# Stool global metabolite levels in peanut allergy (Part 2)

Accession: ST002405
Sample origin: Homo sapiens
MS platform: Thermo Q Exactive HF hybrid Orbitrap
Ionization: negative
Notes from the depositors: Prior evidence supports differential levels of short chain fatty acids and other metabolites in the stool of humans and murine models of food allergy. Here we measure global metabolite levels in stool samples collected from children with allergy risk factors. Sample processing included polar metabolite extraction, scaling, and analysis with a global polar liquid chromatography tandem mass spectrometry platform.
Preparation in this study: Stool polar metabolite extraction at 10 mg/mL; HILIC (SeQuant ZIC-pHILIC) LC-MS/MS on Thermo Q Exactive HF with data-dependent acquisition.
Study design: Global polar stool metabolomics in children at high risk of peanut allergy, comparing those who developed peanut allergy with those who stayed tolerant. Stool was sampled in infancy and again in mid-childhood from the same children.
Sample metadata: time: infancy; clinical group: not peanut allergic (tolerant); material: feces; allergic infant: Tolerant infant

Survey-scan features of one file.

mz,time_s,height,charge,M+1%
704.2821,305,1.8e5,-,-
243.1834,305,1.7e5,-,-
243.0479,305,1.6e5,-,-
96.9688,305,1.2e5,-,-
254.0891,305,9.7e4,-,-
259.0933,305,4.7e4,-,-
162.0968,305,4.0e4,-,-
102.0632,308,3.7e5,-,-
183.0768,308,2.2e5,-,-
213.1241,308,2.0e5,-,-
157.1227,308,1.6e5,-,-
232.1383,308,1.5e5,-,-
200.0922,308,1.2e5,-,-
114.0544,308,1.2e5,-,-
120.0196,308,1.2e5,-,-
77.9440,308,1.1e5,-,-
159.0692,308,1.1e5,-,-
107.8793,308,1.0e5,-,-
96.2285,308,9.8e4,-,-
121.7861,308,8.7e4,-,-
174.0226,309,3.3e5,-,-
87.0755,309,1.9e5,-,-
286.1737,309,1.8e5,-,-
302.1719,311,2.5e5,-,-
569.2696,311,1.7e5,-,-
271.1299,311,1.5e5,-,-
181.0502,311,1.4e5,-,-
87.1559,311,1.1e5,-,-
86.3673,311,7.2e4,-,-
143.0707,311,6.9e4,-,-
77.8312,311,6.1e4,-,-
126.0554,311,5.6e4,-,-
77.8528,311,5.5e4,-,-
488.2403,312,3.2e5,-,-
121.0647,312,1.8e5,-,-
193.9944,312,1.8e5,-,-
86.3654,312,1.2e5,-,-
455.2624,312,8.3e4,-,-
107.8829,312,7.6e4,-,-
121.7911,312,6.8e4,-,-
121.7881,312,6.6e4,-,-
77.9446,312,6.6e4,-,-
157.0498,312,6.3e4,-,-
127.0757,312,6.1e4,-,-
80.5824,312,4.1e4,-,-
89.0505,314,3.3e5,-,-
114.0550,314,3.0e5,-,-
507.2682,314,3.0e5,-,-
87.0337,314,2.8e5,-,-
87.2218,314,2.5e5,-,-
84.0081,314,2.4e5,-,-
244.6147,314,8.5e4,-,-
184.4839,314,6.8e4,-,-
77.7852,314,6.6e4,-,-
741.3749,314,6.6e4,-,-
77.7859,314,5.6e4,-,-
77.8079,314,5.4e4,-,-
77.8422,314,4.7e4,-,-
135.0445,316,3.7e5,-,-
165.0165,316,2.0e5,-,-
316.1260,316,1.9e5,-,-
182.0287,316,1.7e5,-,-
107.8813,316,8.6e4,-,-
337.1129,316,7.6e4,-,-
85.0286,316,7.0e4,-,-
230.0491,316,6.9e4,-,-
77.9411,316,6.5e4,-,-
341.1826,317,2.9e5,-,-
115.0755,317,2.7e5,-,-
121.0648,317,2.4e5,-,-
87.0548,317,2.2e5,-,-
314.1724,317,1.5e5,-,-
439.2712,317,1.4e5,-,-
177.9996,317,8.3e4,-,-
183.0323,317,8.3e4,-,-
208.0610,317,6.6e4,-,-
77.8090,317,5.6e4,-,-
186.0222,319,3.7e5,-,-
138.0554,319,2.3e5,-,-
255.1352,319,2.3e5,-,-
119.0492,319,1.8e5,-,-
129.0550,319,1.6e5,-,-
133.0498,319,1.5e5,-,-
270.0477,319,1.4e5,-,-
109.0396,319,1.3e5,-,-
70.6963,319,7.9e4,-,-
193.0533,319,5.9e4,-,-
77.8303,319,5.0e4,-,-
77.9463,319,4.9e4,-,-
175.0967,320,3.4e5,-,-
114.0552,320,2.3e5,-,-
321.1566,320,2.1e5,-,-
434.1715,320,1.7e5,-,-
485.2729,320,6.8e4,-,-
153.0298,322,3.2e5,-,-
302.1720,322,2.4e5,-,-
501.2075,322,5.5e4,-,-
253.1080,323,3.7e5,-,-
115.0756,323,2.7e5,-,-
87.0140,323,2.3e5,-,-
86.8668,323,2.3e5,-,-
119.0494,323,1.7e5,-,-
86.3627,323,1.2e5,-,-
77.9418,323,9.4e4,-,-
96.2244,323,8.9e4,-,-
222.5926,323,8.7e4,-,-
70.6928,323,8.3e4,-,-
107.8738,323,8.2e4,-,-
121.7822,323,7.8e4,-,-
77.9380,323,6.6e4,-,-
77.7639,323,5.7e4,-,-
77.7740,323,5.5e4,-,-
133.9909,325,3.4e5,-,-
197.1178,325,2.0e5,-,-
179.0442,325,1.9e5,-,-
138.0547,325,1.7e5,-,-
261.5777,325,8.6e4,-,-
215.7762,325,7.8e4,-,-
70.6971,325,5.7e4,-,-
121.0651,327,3.0e5,-,-
249.0989,327,2.8e5,-,-
235.1106,327,1.7e5,-,-
391.2855,327,5.3e4,-,-
165.0173,330,3.0e5,-,-
133.9910,330,2.2e5,-,-
177.0221,330,1.8e5,-,-
169.7700,330,1.7e5,3,41
119.0495,330,1.5e5,-,-
704.7835,330,1.4e5,-,-
123.0272,330,1.2e5,-,-
107.8753,330,1.1e5,-,-
70.6930,330,5.2e4,-,-
275.6425,330,5.1e4,-,-
169.0610,330,3.9e4,-,-
145.0496,332,2.2e5,-,-
255.1599,332,2.2e5,2,45
526.2517,332,2.1e5,-,-
346.2314,332,1.6e5,-,-
347.1459,332,1.3e5,-,-
109.0399,332,1.1e5,-,-
460.2031,332,1.1e5,-,-
88.0392,332,9.8e4,-,-
199.0605,332,7.0e4,-,-
290.0631,332,4.6e4,-,-
211.0915,333,1.8e5,-,-
244.1127,333,1.6e5,-,-
254.1521,333,1.1e5,-,-
424.2782,333,9.3e4,-,-
297.1707,333,9.2e4,-,-
159.0656,333,3.8e4,-,-
277.1193,335,1.9e5,-,-
453.1628,335,1.9e5,-,-
183.4251,335,1.8e5,-,-
316.0823,335,1.3e5,-,-
557.2828,335,1.3e5,-,-
250.1042,335,1.3e5,-,-
178.0895,335,1.3e5,-,-
227.0948,335,1.1e5,-,-
308.0810,335,9.7e4,-,-
503.2324,335,9.1e4,-,-
101.0232,335,8.5e4,-,-
271.1550,335,7.8e4,-,-
511.3282,335,7.7e4,-,-
246.1345,335,7.4e4,-,-
190.0540,335,7.3e4,-,-
107.8799,335,6.3e4,-,-
392.1828,335,6.2e4,-,-
70.6976,335,6.1e4,-,-
178.0045,335,5.4e4,-,-
96.2247,335,5.1e4,-,-
153.0301,336,2.6e5,-,-
226.0849,336,2.4e5,-,-
126.9521,336,1.4e5,-,-
91.0544,336,1.3e5,-,-
329.1830,336,1.2e5,-,-
251.1036,336,8.1e4,-,-
73.0284,336,7.8e4,-,-
229.0827,336,7.0e4,-,-
343.1989,336,6.5e4,-,-
245.1142,336,6.4e4,-,-
240.1068,336,6.2e4,-,-
171.0294,336,6.0e4,-,-
394.0922,338,1.6e5,-,-
785.3075,338,1.4e5,-,-
121.0288,338,1.3e5,-,-
161.0450,338,1.2e5,-,-
96.9688,338,1.1e5,-,-
240.0564,338,7.3e4,-,-
332.1826,338,7.2e4,-,-
420.1567,338,6.5e4,-,-
170.0943,338,6.2e4,-,-
239.0670,338,5.8e4,-,-
86.3623,338,4.4e4,-,-
177.5874,340,3.0e5,-,-
473.1651,340,2.0e5,-,-
117.0549,340,1.9e5,-,-
135.9889,340,1.5e5,-,-
157.1229,340,1.5e5,-,-
168.0329,340,1.4e5,-,-
272.1618,340,1.2e5,-,-
199.1699,340,1.0e5,-,-
357.1861,340,8.9e4,-,-
252.1351,340,8.3e4,-,-
178.0034,340,7.3e4,-,-
173.0813,340,6.4e4,-,-
364.1994,340,6.3e4,-,-
213.0878,340,6.0e4,-,-
146.0241,340,5.6e4,-,-
123.9013,340,5.5e4,-,-
198.0620,340,4.8e4,-,-
126.0553,340,4.8e4,-,-
115.0757,341,2.1e5,-,-
130.0867,341,1.1e5,-,-
143.0344,341,9.6e4,-,-
114.0676,341,6.8e4,-,-
217.1082,341,6.2e4,-,-
355.2239,341,5.6e4,-,-
103.9981,341,5.5e4,-,-
124.0397,341,5.2e4,-,-
259.1091,341,5.2e4,-,-
111.0554,341,5.1e4,-,-
174.0766,343,3.8e5,-,-
169.7705,343,2.7e5,-,-
165.0663,343,1.3e5,-,-
173.0453,343,1.3e5,-,-
199.6004,343,1.1e5,-,-
153.0666,343,1.0e5,-,-
240.0990,343,9.6e4,-,-
527.2555,343,8.2e4,-,-
80.0107,343,7.4e4,-,-
234.1689,343,6.9e4,-,-
145.0501,343,6.6e4,-,-
228.0875,343,6.0e4,-,-
223.0806,343,5.7e4,-,-
113.0235,343,5.1e4,-,-
243.0468,343,5.1e4,-,-
212.0929,343,4.8e4,-,-
233.1542,343,4.4e4,-,-
181.0977,344,2.1e5,-,-
171.0388,344,1.5e5,-,-
143.1073,344,1.3e5,-,-
129.0550,344,8.0e4,-,-
229.1438,344,7.4e4,-,-
216.0871,344,7.3e4,-,-
184.0249,344,6.8e4,-,-
183.9904,344,6.6e4,-,-
355.1182,344,6.0e4,-,-
95.9790,344,5.7e4,-,-
278.1241,344,5.6e4,-,-
786.3113,344,5.5e4,-,-
705.2848,344,5.2e4,-,-
174.9855,344,4.9e4,-,-
310.1407,344,4.8e4,-,-
235.1178,344,4.7e4,-,-
239.1286,344,4.3e4,-,-
255.0888,346,3.0e5,1,19
226.0860,346,2.8e5,-,-
260.0776,346,2.2e5,-,-
179.0346,346,1.9e5,-,-
241.0828,346,1.2e5,-,-
189.0959,346,1.2e5,-,-
249.0879,346,1.0e5,-,-
242.1032,346,9.6e4,-,-
114.0677,346,8.5e4,-,-
226.1082,346,7.9e4,-,-
219.0775,346,7.6e4,-,-
216.0885,346,6.2e4,-,-
345.1308,346,6.0e4,-,-
138.0190,346,5.9e4,-,-
232.0823,346,5.9e4,-,-
400.2093,346,5.8e4,-,-
190.0718,346,5.6e4,-,-
98.0237,346,5.5e4,-,-
257.1143,346,5.2e4,-,-
430.1619,346,4.2e4,-,-
167.0166,346,4.1e4,-,-
309.0706,347,2.3e5,-,-
209.0126,347,1.8e5,-,-
204.0876,347,1.2e5,-,-
224.2887,347,1.0e5,-,-
225.8918,347,9.8e4,-,-
264.0513,347,9.6e4,-,-
164.9859,347,9.6e4,-,-
127.0394,347,9.4e4,-,-
185.0565,347,9.3e4,-,-
171.1384,347,8.7e4,-,-
229.1448,347,8.2e4,-,-
251.0885,347,7.9e4,-,-
498.2206,347,7.7e4,-,-
246.0980,347,6.9e4,-,-
112.0397,347,6.7e4,-,-
119.0165,347,6.5e4,-,-
219.0809,347,5.7e4,-,-
380.1830,347,5.4e4,-,-
160.0611,347,5.2e4,-,-
332.0927,347,5.0e4,-,-
292.1403,347,4.7e4,-,-
178.0645,347,4.4e4,-,-
343.0851,347,4.2e4,-,-
230.1031,347,4.2e4,-,-
84.0081,349,3.0e5,-,-
229.1190,349,1.9e5,-,-
102.0634,349,1.6e5,-,-
188.0564,349,1.5e5,-,-
267.1462,349,1.4e5,-,-
599.2931,349,7.9e4,-,-
96.9689,349,7.8e4,-,-
172.0610,349,7.3e4,-,-
159.0487,349,7.1e4,-,-
114.9355,349,6.8e4,-,-
281.1032,349,5.9e4,-,-
170.0945,349,5.3e4,-,-
601.2253,349,4.1e4,-,-
149.0601,349,4.1e4,-,-
287.1614,349,4.0e4,-,-
127.0757,349,4.0e4,-,-
135.0445,350,1.9e5,-,-
255.0738,350,1.4e5,-,-
222.0442,350,1.4e5,-,-
161.0452,350,1.3e5,-,-
117.0550,350,1.1e5,-,-
164.9861,350,9.7e4,-,-
145.7509,350,9.7e4,-,-
165.0939,350,8.3e4,-,-
167.0457,350,8.0e4,-,-
171.1386,350,7.0e4,-,-
270.1459,350,6.5e4,-,-
106.0402,350,5.7e4,-,-
290.0781,350,4.9e4,-,-
348.1568,350,4.0e4,-,-
252.0511,352,1.0e5,-,-
169.0984,352,9.4e4,-,-
236.0563,352,6.3e4,-,-
303.1198,352,5.9e4,-,-
92.0205,352,5.8e4,-,-
485.2248,352,5.2e4,-,-
132.0736,352,4.8e4,-,-
272.1257,352,4.3e4,-,-
91.0387,352,4.1e4,-,-
110.9979,352,4.1e4,-,-
273.1093,352,4.0e4,-,-
199.0972,353,3.6e5,1,10
114.0553,353,1.2e5,-,-
116.0710,353,8.4e4,-,-
244.1267,353,7.4e4,-,-
437.1673,353,6.9e4,-,-
178.5951,353,6.8e4,-,-
100.0390,353,6.4e4,-,-
256.0659,353,6.3e4,-,-
101.0234,353,5.3e4,-,-
111.0398,353,4.2e4,-,-
214.0717,355,1.4e5,-,-
153.0188,355,8.2e4,-,-
417.1590,355,7.3e4,-,-
269.1396,355,3.9e4,-,-
182.0454,356,2.0e5,-,-
93.0336,356,1.7e5,-,-
121.0288,356,1.0e5,-,-
101.0782,356,7.1e4,-,-
239.0487,356,6.8e4,-,-
112.0395,356,6.8e4,-,-
397.2232,356,5.3e4,-,-
127.0394,356,5.0e4,-,-
229.0905,356,4.6e4,-,-
153.0552,356,4.5e4,-,-
130.0501,356,4.0e4,-,-
144.9748,358,1.6e5,-,-
168.0662,358,1.5e5,-,-
318.1670,358,1.2e5,-,-
225.0259,358,1.2e5,-,-
176.0383,358,1.0e5,-,-
146.4232,358,9.8e4,-,-
208.0610,358,6.5e4,-,-
138.0190,358,6.2e4,-,-
148.0811,358,5.3e4,-,-
197.1184,358,4.6e4,-,-
98.0238,358,4.0e4,-,-
87.0587,359,2.6e5,-,-
226.0719,359,2.4e5,-,-
222.0770,359,1.9e5,-,-
166.0538,359,1.7e5,-,-
163.0395,359,1.3e5,-,-
358.1983,359,9.2e4,-,-
144.0661,359,8.6e4,-,-
96.9688,359,6.8e4,-,-
134.0604,359,6.7e4,-,-
178.0929,359,6.7e4,-,-
153.0190,359,6.1e4,-,-
255.0985,359,4.1e4,-,-
206.0491,359,4.0e4,-,-
229.1133,359,4.0e4,-,-
185.0644,359,3.9e4,-,-
249.0991,361,1.4e5,-,-
344.1284,361,1.1e5,-,-
220.1391,361,7.7e4,-,-
130.0867,361,7.3e4,-,-
159.0657,361,5.0e4,-,-
236.1068,361,5.0e4,-,-
131.0974,361,5.0e4,-,-
113.0598,361,4.9e4,-,-
